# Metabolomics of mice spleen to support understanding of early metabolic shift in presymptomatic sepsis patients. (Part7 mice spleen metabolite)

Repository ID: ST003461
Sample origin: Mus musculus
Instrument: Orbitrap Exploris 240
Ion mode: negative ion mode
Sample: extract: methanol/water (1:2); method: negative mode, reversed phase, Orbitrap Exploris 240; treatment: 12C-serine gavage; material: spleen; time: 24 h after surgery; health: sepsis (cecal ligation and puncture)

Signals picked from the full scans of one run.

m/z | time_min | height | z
428.288 | 6.05 | 1.1e5 | -
359.958 | 6.05 | 1.1e5 | -
240.135 | 6.05 | 1.1e5 | -
324.990 | 6.05 | 7.3e4 | -
422.118 | 6.05 | 7.1e4 | -
322.993 | 6.06 | 1.7e5 | -
594.760 | 6.06 | 1.6e5 | 2
527.255 | 6.06 | 1.6e5 | -
375.969 | 6.06 | 1.2e5 | -
269.073 | 6.06 | 1.0e5 | -
328.019 | 6.06 | 8.9e4 | -
461.244 | 6.06 | 7.1e4 | -
373.173 | 6.06 | 6.8e4 | -
357.214 | 6.06 | 6.7e4 | -
350.021 | 6.07 | 4.5e5 | -
365.097 | 6.07 | 4.3e5 | -
339.992 | 6.07 | 2.5e5 | -
351.028 | 6.07 | 2.4e5 | -
348.160 | 6.07 | 2.0e5 | -
581.321 | 6.07 | 1.4e5 | 1
344.183 | 6.07 | 1.3e5 | -
341.000 | 6.07 | 1.3e5 | -
514.213 | 6.07 | 1.3e5 | -
680.879 | 6.07 | 1.3e5 | -
556.127 | 6.07 | 1.1e5 | -
436.197 | 6.07 | 1.1e5 | -
377.966 | 6.07 | 9.6e4 | -
353.029 | 6.07 | 9.4e4 | -
947.521 | 6.07 | 8.8e4 | -
341.989 | 6.07 | 8.4e4 | -
462.151 | 6.07 | 7.6e4 | -
458.175 | 6.07 | 7.6e4 | -
684.345 | 6.07 | 7.3e4 | 2
329.183 | 6.07 | 6.7e4 | -
419.016 | 6.07 | 6.7e4 | -
376.976 | 6.07 | 6.4e4 | -
463.217 | 6.07 | 6.3e4 | -
305.023 | 6.07 | 5.6e4 | -
392.108 | 6.08 | 1.7e5 | -
581.256 | 6.08 | 1.0e5 | 1
692.362 | 6.08 | 9.8e4 | 2
709.328 | 6.08 | 8.9e4 | -
164.072 | 6.08 | 5.5e4 | -
423.037 | 6.09 | 2.4e5 | -
741.358 | 6.09 | 1.9e5 | 1
316.188 | 6.09 | 1.9e5 | -
272.162 | 6.09 | 1.6e5 | -
413.008 | 6.09 | 1.3e5 | -
378.039 | 6.09 | 1.3e5 | -
171.012 | 6.09 | 1.1e5 | -
304.134 | 6.09 | 9.1e4 | -
582.290 | 6.09 | 7.3e4 | -
430.181 | 6.09 | 6.9e4 | -
346.102 | 6.09 | 6.8e4 | -
416.165 | 6.09 | 5.4e4 | -
376.188 | 6.10 | 2.2e5 | -
366.180 | 6.10 | 1.5e5 | -
393.199 | 6.10 | 1.3e5 | -
475.126 | 6.10 | 1.0e5 | -
302.172 | 6.10 | 9.6e4 | -
653.364 | 6.10 | 5.4e4 | -
277.066 | 6.10 | 5.3e4 | -
357.251 | 6.12 | 4.1e5 | 1
465.097 | 6.12 | 1.4e5 | -
433.210 | 6.12 | 1.2e5 | -
354.020 | 6.12 | 7.6e4 | -
356.200 | 6.12 | 7.0e4 | -
396.022 | 6.13 | 3.9e5 | -
102.949 | 6.13 | 3.0e5 | -
366.016 | 6.13 | 2.1e5 | -
288.157 | 6.13 | 1.4e5 | -
320.162 | 6.13 | 1.4e5 | -
315.117 | 6.13 | 9.0e4 | -
321.018 | 6.13 | 7.9e4 | -
404.054 | 6.13 | 6.6e4 | -
375.121 | 6.14 | 3.4e5 | -
358.198 | 6.14 | 3.2e5 | -
308.125 | 6.14 | 1.4e5 | -
375.083 | 6.14 | 1.3e5 | -
394.199 | 6.14 | 1.1e5 | -
524.269 | 6.14 | 8.7e4 | -
583.253 | 6.14 | 7.4e4 | -
463.260 | 6.14 | 7.2e4 | -
237.101 | 6.14 | 6.1e4 | -
419.043 | 6.14 | 5.5e4 | -
355.198 | 6.14 | 5.3e4 | -
274.120 | 6.15 | 4.1e5 | -
300.193 | 6.15 | 3.8e5 | -
360.029 | 6.15 | 3.8e5 | -
491.291 | 6.15 | 3.3e5 | -
374.097 | 6.15 | 3.2e5 | -
328.092 | 6.15 | 2.9e5 | -
245.114 | 6.15 | 2.5e5 | -
394.998 | 6.15 | 2.0e5 | -
286.177 | 6.15 | 1.8e5 | -
414.186 | 6.15 | 1.2e5 | -
350.000 | 6.15 | 1.1e5 | -
385.977 | 6.15 | 8.8e4 | -
471.208 | 6.15 | 7.3e4 | -
384.969 | 6.15 | 5.9e4 | -
312.193 | 6.15 | 5.7e4 | -
464.165 | 6.16 | 3.9e5 | -
350.172 | 6.16 | 3.9e5 | -
349.013 | 6.16 | 3.8e5 | -
348.005 | 6.16 | 3.6e5 | -
386.149 | 6.16 | 3.3e5 | -
416.194 | 6.16 | 2.4e5 | -
385.257 | 6.16 | 2.1e5 | -
629.316 | 6.16 | 2.0e5 | 1
396.177 | 6.16 | 2.0e5 | -
343.149 | 6.16 | 1.8e5 | -
563.111 | 6.16 | 1.6e5 | -
413.168 | 6.16 | 1.6e5 | -
271.070 | 6.16 | 1.5e5 | -
457.304 | 6.16 | 1.4e5 | -
364.188 | 6.16 | 1.3e5 | -
370.084 | 6.16 | 1.3e5 | -
407.207 | 6.16 | 1.2e5 | -
431.287 | 6.16 | 1.2e5 | -
338.984 | 6.16 | 1.1e5 | -
319.052 | 6.16 | 1.1e5 | -
365.159 | 6.16 | 1.1e5 | -
366.215 | 6.16 | 9.6e4 | -
297.143 | 6.16 | 8.5e4 | -
318.147 | 6.16 | 8.3e4 | -
488.291 | 6.16 | 7.8e4 | -
394.010 | 6.16 | 7.7e4 | -
601.357 | 6.16 | 7.3e4 | -
393.191 | 6.16 | 6.0e4 | -
494.943 | 6.16 | 5.9e4 | -
328.073 | 6.16 | 5.4e4 | -
417.000 | 6.16 | 5.3e4 | -
364.049 | 6.17 | 2.7e5 | -
371.230 | 6.17 | 2.3e5 | -
346.209 | 6.17 | 2.3e5 | -
329.081 | 6.17 | 1.7e5 | -
451.167 | 6.17 | 1.5e5 | -
372.214 | 6.17 | 1.4e5 | -
324.133 | 6.17 | 1.3e5 | -
402.149 | 6.17 | 1.3e5 | -
300.204 | 6.17 | 1.2e5 | -
485.223 | 6.17 | 1.1e5 | -
573.754 | 6.17 | 1.0e5 | 2
558.236 | 6.17 | 9.8e4 | -
669.336 | 6.17 | 8.9e4 | -
355.028 | 6.17 | 8.8e4 | -
145.051 | 6.17 | 7.6e4 | -
357.025 | 6.17 | 6.0e4 | -
148.044 | 6.18 | 3.8e5 | -
453.226 | 6.18 | 1.7e5 | -
713.375 | 6.18 | 1.6e5 | -
465.272 | 6.18 | 1.5e5 | -
783.475 | 6.18 | 1.3e5 | -
279.950 | 6.18 | 1.2e5 | -
782.406 | 6.18 | 1.1e5 | 1
334.977 | 6.18 | 1.1e5 | -
330.983 | 6.18 | 9.7e4 | -
526.231 | 6.18 | 9.0e4 | -
258.042 | 6.18 | 6.2e4 | -
142.051 | 6.19 | 4.3e5 | -
370.002 | 6.19 | 3.6e5 | -
381.116 | 6.19 | 3.6e5 | -
117.056 | 6.19 | 2.3e5 | -
560.114 | 6.19 | 1.9e5 | -
325.005 | 6.19 | 1.8e5 | -
371.999 | 6.19 | 1.4e5 | -
515.059 | 6.19 | 1.4e5 | -
303.096 | 6.19 | 1.3e5 | -
376.037 | 6.19 | 1.3e5 | -
315.927 | 6.19 | 1.1e5 | -
289.980 | 6.19 | 1.1e5 | -
495.283 | 6.19 | 1.0e5 | -
229.119 | 6.19 | 1.0e5 | -
336.157 | 6.19 | 9.9e4 | -
304.047 | 6.19 | 9.8e4 | -
524.137 | 6.19 | 9.6e4 | -
317.924 | 6.19 | 9.6e4 | -
349.102 | 6.19 | 9.4e4 | -
234.061 | 6.19 | 8.5e4 | -
334.026 | 6.19 | 7.9e4 | -
494.274 | 6.19 | 7.2e4 | -
325.956 | 6.19 | 6.5e4 | -
236.106 | 6.19 | 6.1e4 | -
399.189 | 6.20 | 4.3e5 | 1
354.007 | 6.20 | 3.6e5 | -
554.147 | 6.20 | 3.1e5 | -
335.034 | 6.20 | 2.9e5 | -
471.225 | 6.20 | 2.8e5 | -
590.124 | 6.20 | 2.6e5 | -
365.044 | 6.20 | 2.2e5 | 1
355.015 | 6.20 | 1.7e5 | -
359.974 | 6.20 | 1.7e5 | -
620.135 | 6.20 | 1.4e5 | -
333.107 | 6.20 | 1.4e5 | -
389.984 | 6.20 | 1.3e5 | -
360.981 | 6.20 | 1.3e5 | -
129.056 | 6.20 | 1.2e5 | -
356.005 | 6.20 | 1.2e5 | 1
538.235 | 6.20 | 1.0e5 | -
592.121 | 6.20 | 1.0e5 | -
